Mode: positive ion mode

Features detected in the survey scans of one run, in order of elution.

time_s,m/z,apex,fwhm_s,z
1007,556.556,2.0e1,3,-
1008,590.523,6.4e1,14,-
1008,602.513,6.2e1,10,-
1008,541.081,5.3e1,4,-
1008,538.133,4.8e1,6,1
1008,581.541,4.4e1,7,-
1008,584.555,3.6e1,9,-
1008,659.574,3.0e1,5,-
1008,494.436,2.9e1,7,-
1008,518.432,2.0e1,4,-
1008,689.493,1.3e1,4,-
1008,662.596,5.7e1,4,-
1008,548.480,4.4e1,4,-
1008,702.636,4.1e1,5,-
1008,628.529,3.4e1,6,-
1008,542.076,2.6e1,3,-
1008,102.093,1.9e1,3,-
1009,658.568,4.7e1,3,-
1009,631.540,4.5e1,4,-
1009,617.528,4.5e1,4,-
1009,629.522,3.2e1,3,-
1009,102.130,2.7e1,8,-
1009,750.666,1.8e1,4,-
1010,578.522,7.1e1,15,-
1010,526.495,4.8e1,15,-
1010,678.634,4.6e1,8,-
1010,441.270,3.6e1,4,-
1010,523.467,2.3e1,9,-
1010,528.506,2.2e1,7,-
1010,822.457,1.7e1,4,-
1010,693.529,1.5e1,3,-
1010,688.602,4.7e1,5,-
1010,588.493,4.5e1,6,-
1010,520.438,2.7e1,4,-
1010,717.597,2.6e1,4,-
1010,556.549,1.9e1,4,-
1010,663.397,1.7e1,4,-
1011,676.611,6.0e1,17,-
1011,609.555,4.7e1,6,-
1011,623.568,4.5e1,3,-
1011,531.427,2.0e1,3,-
1011,686.587,4.2e1,8,-
1011,670.567,4.1e1,9,-
1011,338.327,2.5e1,4,-
1012,636.581,7.8e1,14,1
1012,650.598,6.8e1,5,-
1012,595.550,4.7e1,4,-
1012,560.474,4.1e1,7,-
1012,704.641,3.5e1,11,-
1012,669.571,2.9e1,6,-
1012,599.470,2.5e1,8,-
1012,717.644,1.7e1,5,-
1012,217.100,1.6e1,7,-
1012,552.509,7.0e1,14,1
1012,567.510,4.5e1,4,-
1012,508.452,3.0e1,11,-
1012,621.383,3.0e1,5,-
1012,394.292,1.7e1,5,-
1013,660.583,6.1e1,6,-
1013,546.455,3.8e1,11,-
1013,506.422,2.7e1,4,-
1013,634.561,8.2e1,8,-
1013,638.590,5.5e1,5,-
1013,617.517,4.0e1,2,-
1013,647.567,3.6e1,4,-
1013,655.534,3.1e1,4,-
1013,492.397,1.8e1,3,-
1013,765.396,1.5e1,5,-
1014,568.532,6.8e1,9,-
1014,550.494,6.1e1,10,-
1014,588.505,5.3e1,3,-
1014,562.479,5.3e1,5,-
1014,690.622,5.0e1,8,-
1014,574.482,4.5e1,8,-
1014,512.477,4.2e1,11,1
1014,549.466,3.0e1,3,-
1014,487.335,2.3e1,6,-
1014,569.411,1.5e1,3,-
1014,265.952,6.7e1,20,-
1014,581.523,4.4e1,5,-
1014,591.501,4.2e1,6,-
1014,551.486,3.7e1,12,-
1014,215.120,2.9e1,7,-
1014,480.421,1.8e1,4,-
1015,607.548,5.0e1,7,-
1015,635.565,4.9e1,8,-
1015,642.543,4.7e1,8,-
1015,627.520,3.9e1,7,-
1015,563.488,3.4e1,7,-
1015,601.491,3.3e1,10,-
1015,615.510,3.2e1,9,-
1015,304.960,2.9e1,5,-
1015,685.578,2.3e1,8,-
1015,365.865,1.3e1,5,-
1015,610.574,7.7e1,7,-
1015,648.582,7.5e1,8,-
1015,593.528,5.6e1,5,-
1015,631.535,4.9e1,9,-
1015,589.498,4.6e1,8,-
1015,524.478,4.6e1,5,-
